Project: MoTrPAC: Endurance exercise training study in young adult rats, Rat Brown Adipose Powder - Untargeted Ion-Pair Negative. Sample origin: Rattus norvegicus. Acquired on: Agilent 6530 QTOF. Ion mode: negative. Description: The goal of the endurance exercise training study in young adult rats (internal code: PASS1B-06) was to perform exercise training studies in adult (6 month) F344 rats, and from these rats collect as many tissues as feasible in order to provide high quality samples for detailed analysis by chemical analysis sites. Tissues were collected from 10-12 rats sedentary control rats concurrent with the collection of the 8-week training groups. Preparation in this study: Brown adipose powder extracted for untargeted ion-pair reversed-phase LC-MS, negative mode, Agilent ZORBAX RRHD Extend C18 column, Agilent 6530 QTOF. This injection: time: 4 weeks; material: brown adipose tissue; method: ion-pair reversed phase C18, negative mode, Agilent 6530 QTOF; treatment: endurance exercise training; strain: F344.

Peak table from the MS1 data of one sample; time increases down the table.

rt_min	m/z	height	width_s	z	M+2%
5.74	475.009	3.5e3	7	-	-
5.74	117.929	3.4e3	14	-	-
5.74	521.047	3.0e3	7	-	-
5.74	509.965	2.6e3	9	-	-
5.74	114.934	2.3e3	12	-	-
5.74	471.106	2.2e3	5	-	-
5.74	557.007	2.2e3	5	-	-
5.76	413.002	3.2e3	10	-	-
5.76	554.985	2.5e3	7	-	-
5.77	292.992	2.2e3	13	-	-
5.77	464.034	2.2e3	7	-	-
5.77	390.974	2.0e3	6	-	-
5.79	463.935	2.1e3	12	-	-
5.81	251.975	3.6e3	11	-	-
5.81	398.982	2.2e3	7	-	-
5.82	365.920	5.1e3	11	1	-
5.82	340.994	2.0e3	7	-	-
5.84	316.979	2.0e3	10	-	-
5.87	234.977	8.2e3	10	-	-
5.89	119.036	5.3e3	5	-	-
5.89	321.964	2.6e3	6	-	-
5.89	211.960	2.2e3	10	-	-
5.91	102.977	8.1e3	6	-	-
5.91	308.100	7.6e3	6	1	-
5.91	228.947	2.7e3	9	-	-
5.91	500.128	2.2e3	5	-	-
5.92	491.094	7.0e3	3	-	-
5.92	344.969	6.9e3	4	-	-
5.92	437.071	3.5e3	4	-	-
5.92	489.983	2.9e3	3	-	-
5.92	591.179	2.8e3	4	-	-
5.92	185.013	2.5e3	5	-	-
5.94	483.979	4.5e3	4	-	-
5.94	462.980	3.6e3	4	-	-
5.96	147.031	9.7e3	6	-	-
5.96	87.011	8.0e3	5	-	-
5.96	209.032	7.6e3	9	-	-
5.96	129.021	7.0e3	8	-	-
5.96	759.725	6.7e3	4	-	-
5.96	790.655	5.7e3	4	-	-
5.96	857.702	4.9e3	4	-	-
5.96	343.023	4.3e3	7	-	-
5.96	401.059	3.5e3	5	-	-
5.96	406.077	3.4e3	4	-	-
5.96	383.048	2.8e3	5	-	-
5.96	57.036	2.7e3	7	-	-
5.96	296.009	2.0e3	5	-	-
5.96	637.771	2.0e3	4	-	-
5.97	888.631	8.5e3	4	-	-
5.97	680.046	6.7e3	5	-	-
5.97	316.036	5.2e3	6	-	-
5.97	642.775	2.6e3	6	-	-
5.97	396.002	2.3e3	6	-	-
5.99	488.878	7.4e3	6	-	-
5.99	446.821	6.3e3	6	-	-
5.99	618.162	5.6e3	5	-	-
5.99	716.139	4.8e3	4	-	-
5.99	101.026	4.0e3	5	-	-
5.99	510.860	3.9e3	5	-	-
5.99	544.798	3.8e3	6	-	-
5.99	586.854	2.7e3	4	-	-
5.99	688.070	2.2e3	4	-	-
6.01	216.930	9.7e3	6	-	-
6.01	428.849	7.9e3	7	-	-
6.01	842.736	7.3e3	6	-	-
6.01	762.733	5.9e3	4	-	-
6.01	728.794	5.5e3	4	-	-
6.01	346.298	4.2e3	4	-	-
6.01	664.755	3.9e3	4	-	-
6.01	836.097	3.6e3	4	-	-
6.01	422.209	3.3e3	3	-	-
6.01	860.708	3.3e3	5	-	-
6.01	800.004	3.2e3	7	-	-
6.01	198.919	2.9e3	9	-	-
6.01	1017.957	2.7e3	5	-	-
6.01	882.691	2.7e3	6	-	-
6.01	974.653	2.4e3	5	-	-
6.01	448.818	2.2e3	7	-	-
6.01	322.827	2.1e3	4	-	-
6.01	808.034	2.1e3	4	-	-
6.01	980.666	2.1e3	5	-	-
6.01	934.073	2.0e3	5	-	-
6.01	764.731	2.0e3	5	-	-
6.01	897.981	2.0e3	6	-	-
6.02	646.784	7.1e3	7	-	-
6.02	388.066	5.3e3	4	-	-
6.02	336.889	3.8e3	8	-	-
6.02	848.752	2.9e3	7	-	-
6.04	864.719	4.8e3	6	-	-
6.04	962.693	3.4e3	9	-	-
6.06	434.865	8.1e3	7	-	-
6.06	652.801	5.9e3	6	-	-
6.06	750.776	5.6e3	6	-	-
6.06	336.886	4.3e3	7	-	-
6.06	766.742	3.8e3	6	-	-
6.06	554.822	2.6e3	8	-	-
6.07	137.892	5.2e3	13	-	-
6.07	99.926	3.9e3	13	-	-
6.07	611.145	3.6e3	17	-	-
6.07	548.808	3.4e3	8	-	-
6.07	450.830	2.6e3	11	-	-
6.09	132.901	8.3e3	12	-	-
6.09	456.011	7.3e3	14	1	81
6.09	401.946	6.4e3	12	1	30
6.12	153.869	3.8e3	14	-	-
6.14	74.941	2.2e3	4	-	-
6.16	436.944	4.3e3	14	1	53
6.16	155.866	3.5e3	13	-	-
6.17	400.950	3.0e3	11	-	-
6.19	70.947	9.3e3	15	-	-
6.21	72.944	6.5e3	15	-	-
6.21	270.797	2.0e3	13	-	-
6.30	299.006	5.0e3	5	-	-
6.30	59.014	4.7e3	6	-	-
6.30	358.948	4.2e3	8	1	-
6.30	96.970	3.5e3	7	-	-
6.30	381.010	3.4e3	6	-	-
6.30	141.017	2.8e3	4	-	-
6.30	276.941	2.5e3	5	-	-
6.30	374.991	2.5e3	5	-	-
6.30	346.297	2.4e3	7	-	-
6.32	341.024	3.6e3	5	-	-
6.32	639.010	3.3e3	7	-	-
6.32	378.981	3.3e3	6	-	-
6.32	316.981	3.0e3	7	-	-
6.32	476.959	2.8e3	5	-	-
6.32	130.944	2.5e3	5	-	-
6.34	329.016	2.9e3	5	-	-
6.34	541.034	2.8e3	7	1	-
6.35	519.052	9.2e3	6	1	10
6.35	477.033	3.1e3	6	-	-
6.37	982.995	6.4e3	3	-	-
6.37	1017.970	4.7e3	4	-	-
6.39	370.223	2.2e3	8	-	-
6.40	406.317	4.0e3	8	1	-
6.42	128.035	4.9e3	7	-	-
6.42	325.008	2.9e3	9	-	-
6.42	204.048	2.8e3	9	-	-
6.42	310.045	2.8e3	8	-	-
6.44	313.052	9.9e3	8	-	-
6.44	346.990	6.6e3	6	-	-
6.44	531.063	5.6e3	5	-	-
6.44	425.066	4.3e3	8	-	-
6.44	437.022	3.7e3	7	1	42
6.44	422.058	2.9e3	8	-	-
6.44	316.061	2.6e3	5	-	-
6.45	277.024	9.3e3	7	-	-
6.45	389.038	8.8e3	5	-	-
6.45	314.980	5.2e3	5	-	-
6.45	426.995	4.9e3	5	-	-
6.45	459.003	4.1e3	3	-	-
6.45	441.031	4.0e3	6	-	-
6.45	501.052	3.7e3	5	-	-
6.45	395.054	3.5e3	5	-	-
6.45	471.040	3.2e3	4	-	-
6.45	240.049	2.9e3	6	-	-
6.45	348.986	2.7e3	4	-	-
6.45	365.044	2.6e3	7	-	-
6.45	458.059	2.5e3	5	-	-
6.45	539.008	2.4e3	5	-	-
6.45	283.041	2.3e3	7	-	-
6.45	352.064	2.2e3	5	-	-
6.47	359.028	7.5e3	6	-	-
6.47	320.997	3.8e3	5	-	-
6.47	336.964	3.6e3	6	-	-
6.47	208.984	3.4e3	7	-	-
6.47	448.978	3.1e3	7	1	84
6.47	444.962	3.0e3	12	-	-
6.47	401.011	2.4e3	8	-	-
6.47	433.010	2.4e3	9	-	-
6.47	346.055	2.3e3	30	-	-
6.47	428.992	2.1e3	8	-	-
6.47	354.937	2.1e3	3	-	-
6.49	329.017	7.4e3	9	-	-
6.49	171.028	6.1e3	9	-	-
6.49	204.965	5.4e3	9	-	-
6.49	411.019	5.4e3	8	-	-
6.49	371.005	3.7e3	9	-	-
6.49	206.961	2.6e3	10	-	-
6.49	342.982	2.5e3	6	-	-
6.49	417.035	2.4e3	4	-	-
6.49	493.021	2.3e3	13	-	-
6.49	264.904	2.2e3	10	-	-
6.50	306.951	4.7e3	7	-	-
6.50	388.957	3.9e3	11	-	-
6.50	453.009	3.8e3	12	-	-
6.50	111.020	3.1e3	4	-	-
6.50	474.968	3.1e3	16	-	-
6.50	335.034	2.9e3	9	-	-
6.50	378.980	2.6e3	10	-	-
6.50	528.994	2.5e3	8	-	-
6.50	418.968	2.4e3	12	-	-
6.50	470.959	2.1e3	13	-	-
6.50	556.968	2.1e3	10	-	-
6.52	341.023	5.9e3	10	-	-
6.52	286.969	4.6e3	9	-	-
6.52	392.965	3.1e3	16	-	-
6.52	312.968	3.1e3	11	-	-
6.52	287.052	2.7e3	7	-	-
6.52	456.996	2.5e3	13	-	-
6.52	535.009	2.2e3	8	-	-
6.54	229.012	7.5e3	7	-	-
6.54	311.014	3.7e3	9	-	-
6.54	348.971	3.4e3	6	-	-
6.54	376.919	2.2e3	15	-	-
6.55	422.999	7.7e3	14	-	-
6.55	340.995	6.7e3	12	-	-
6.55	282.958	4.2e3	13	-	-
6.55	368.971	3.3e3	10	-	-
6.55	328.939	2.9e3	8	-	-
6.57	276.941	7.4e3	13	-	-
6.57	374.992	4.6e3	16	-	-
6.57	440.956	3.9e3	10	-	-
6.57	408.991	3.7e3	7	-	-
6.57	416.982	3.4e3	13	-	-
6.57	176.988	3.3e3	12	-	-
6.57	516.954	3.0e3	14	-	-
6.57	400.976	3.0e3	9	-	-
6.57	334.978	2.6e3	12	-	-
6.57	236.948	2.2e3	8	-	-
6.57	495.060	2.1e3	5	-	-
6.57	368.154	2.1e3	12	-	-
6.57	352.941	2.0e3	8	-	-
6.59	555.083	3.8e3	5	-	-
6.59	445.011	3.3e3	5	-	-
6.59	482.976	3.2e3	6	-	-
6.59	318.973	2.9e3	9	-	-
6.59	194.940	2.4e3	16	-	-
6.59	442.962	2.3e3	11	-	-
6.59	598.960	2.2e3	14	-	-
6.59	490.991	2.0e3	14	-	-
6.60	358.946	6.6e3	15	-	-
6.60	236.972	5.8e3	20	-	-
6.60	364.967	5.0e3	6	-	-
6.60	385.003	4.9e3	10	-	-
6.60	200.955	4.4e3	9	-	-
6.60	531.091	4.2e3	6	-	-
6.60	399.026	3.5e3	10	-	-
6.60	287.024	3.3e3	7	-	-
6.60	363.014	2.9e3	7	-	-
6.60	377.055	2.8e3	5	-	-
6.60	438.987	2.8e3	7	-	-
6.62	491.113	5.9e3	5	-	-
6.62	283.067	5.4e3	6	-	-
6.62	525.077	5.2e3	7	-	-
6.62	307.068	4.1e3	5	-	-
6.62	315.097	3.8e3	6	-	-
6.62	449.092	3.7e3	6	-	-
6.62	146.983	3.6e3	15	-	-
6.62	515.104	2.8e3	4	-	-
6.62	485.089	2.6e3	6	-	-
6.62	391.079	2.4e3	4	-	-
6.62	473.085	2.2e3	5	-	-
6.62	264.039	2.1e3	5	-	-
6.62	389.071	2.0e3	5	-	-
6.62	343.000	2.0e3	6	-	-
6.64	429.154	6.6e3	5	-	-
6.64	363.067	6.5e3	6	-	-
6.64	323.041	5.7e3	7	-	-
6.64	367.089	5.6e3	6	-	-
6.64	92.929	4.4e3	7	-	-
6.64	431.150	4.4e3	5	-	-
6.64	505.140	4.2e3	4	-	-
6.64	407.173	4.2e3	4	-	-
6.64	421.013	4.1e3	6	-	-
6.64	461.047	4.0e3	7	-	-
6.64	401.026	3.6e3	11	-	-
6.64	263.037	3.5e3	6	-	-
6.64	94.925	3.5e3	6	-	-
6.64	225.065	3.4e3	6	-	-
6.64	483.028	3.3e3	5	-	-
6.64	383.047	3.1e3	6	-	-
6.64	131.944	2.8e3	7	-	-
6.64	507.134	2.8e3	6	-	-
6.64	409.168	2.7e3	4	-	-
6.64	567.068	2.2e3	7	-	-
6.64	587.142	2.1e3	5	-	-
6.64	427.029	2.0e3	6	-	-
6.65	271.037	9.7e3	6	-	-
6.65	443.075	9.1e3	6	1	45
6.65	505.002	6.4e3	12	-	-
6.65	132.924	6.0e3	14	-	-
6.65	261.040	4.7e3	6	-	-
6.65	379.044	4.2e3	5	-	-
6.65	100.934	4.0e3	12	-	-
6.65	99.926	3.6e3	15	-	-
6.65	301.056	3.4e3	5	-	-
6.65	497.109	2.8e3	4	-	-
6.65	503.011	2.8e3	7	-	-
6.65	556.975	2.7e3	5	-	-
6.65	587.009	2.4e3	11	-	-
6.65	589.138	2.4e3	5	-	-
6.65	353.041	2.3e3	4	-	-
6.65	464.986	2.0e3	15	-	-
6.65	488.973	2.0e3	4	-	-
6.67	59.015	9.0e3	16	-	-
6.67	381.010	8.9e3	13	1	-
6.67	316.980	5.7e3	16	-	-
6.67	398.982	5.6e3	15	-	-
6.67	346.296	5.2e3	16	-	-
6.67	498.984	4.4e3	15	-	-
6.67	480.984	4.1e3	12	-	-
6.67	305.023	4.1e3	15	-	-
6.67	115.921	3.1e3	15	-	-
6.67	390.994	3.1e3	4	-	-
6.67	434.948	3.0e3	11	-	-
6.67	481.025	2.4e3	7	-	-
6.67	310.203	2.0e3	16	-	-
6.69	103.041	4.6e3	4	-	-
6.70	421.069	9.3e3	4	-	-
6.70	274.992	8.4e3	11	-	-
6.70	290.966	7.8e3	10	-	-
6.70	432.983	6.9e3	4	-	-
6.70	397.079	6.0e3	4	-	-
6.70	335.013	5.8e3	10	-	-
6.70	356.997	5.6e3	5	-	-
6.70	408.967	4.9e3	4	-	-
6.70	678.959	4.2e3	4	-	-
6.70	514.983	4.0e3	6	-	-
6.70	422.957	4.0e3	3	-	-
6.70	283.020	3.9e3	3	-	-
6.70	477.014	3.7e3	4	-	-
6.70	1060.936	2.7e3	9	-	-
6.70	582.936	2.5e3	5	-	-
6.70	366.953	2.3e3	8	-	-
6.70	310.925	2.3e3	4	-	-
6.70	324.939	2.3e3	3	-	-
6.70	192.989	2.3e3	4	-	-
6.70	694.923	2.0e3	9	-	-
6.72	656.974	7.5e3	9	-	-
6.72	431.036	7.0e3	6	-	-
6.72	752.995	6.5e3	11	-	-
6.72	1022.983	6.0e3	8	-	-
6.72	437.056	5.4e3	5	-	-
6.72	420.923	5.2e3	8	-	-
6.72	1038.949	5.2e3	8	-	-
6.72	478.946	4.0e3	9	-	-
6.72	844.956	3.8e3	9	-	-
6.72	768.959	3.5e3	8	-	-
6.72	580.983	3.5e3	17	-	-
6.72	1134.969	3.4e3	7	-	-
6.72	447.007	3.0e3	8	-	-
6.72	560.949	2.8e3	11	-	-
6.72	496.917	2.4e3	7	-	-
6.72	308.929	2.4e3	9	-	-
6.72	631.048	2.0e3	8	-	-
6.72	534.188	2.0e3	7	-	-
6.72	1056.923	2.0e3	7	-	-
6.74	328.997	8.0e3	9	-	-
6.74	288.944	4.7e3	9	-	-
6.74	1119.001	4.7e3	8	-	-
6.74	592.936	4.2e3	9	-	-
6.74	1194.996	4.1e3	6	1	25
6.74	650.958	3.8e3	9	-	-
6.74	625.031	2.3e3	7	-	-
6.74	422.918	2.3e3	8	-	-
6.75	742.967	1.0e4	5	1	51
6.75	634.992	9.8e3	7	1	-
6.75	914.981	9.4e3	5	-	-
6.75	1108.977	8.6e3	5	1	64
6.75	828.988	8.0e3	7	-	-
6.75	1016.968	7.1e3	7	1	-
6.75	250.973	6.4e3	5	-	-
6.75	940.973	5.9e3	8	-	-
6.75	936.962	5.7e3	5	1	50
6.75	470.901	5.5e3	8	-	-
6.75	1130.958	4.9e3	6	1	63
6.75	1188.981	4.9e3	5	1	-
6.75	822.971	4.5e3	7	1	-
6.75	994.985	4.2e3	5	-	-
6.75	467.900	4.2e3	5	-	-
6.75	1083.985	4.0e3	4	-	-
6.75	468.901	3.9e3	6	-	-
6.75	458.962	3.8e3	7	-	-
6.75	1034.942	3.5e3	5	-	-
6.75	466.903	3.1e3	4	-	-
6.75	636.934	2.7e3	5	-	-
6.75	642.916	2.7e3	6	-	-
6.75	1106.975	2.6e3	5	-	-
6.75	472.904	2.4e3	5	-	-
6.75	766.948	2.2e3	7	-	-
6.75	639.917	2.2e3	4	-	-
6.75	668.932	2.2e3	6	-	-
6.75	298.887	2.1e3	7	-	-
6.75	840.947	2.1e3	5	-	-
6.75	1105.978	2.1e3	4	-	-
6.75	1036.938	2.0e3	5	-	-
6.77	574.964	7.4e3	10	-	-
6.77	764.950	4.2e3	7	-	-
6.77	916.980	4.0e3	5	-	-
6.77	178.885	3.9e3	10	-	-
6.77	469.901	3.4e3	5	-	-
6.77	1191.006	2.8e3	5	-	-
6.77	666.059	2.7e3	7	-	-
6.77	594.935	2.6e3	9	-	-
6.77	306.893	2.3e3	6	-	-
6.77	640.914	2.3e3	4	-	-
6.77	838.071	2.0e3	4	-	-
6.79	341.005	4.9e3	9	-	-
6.79	560.002	3.1e3	8	-	-
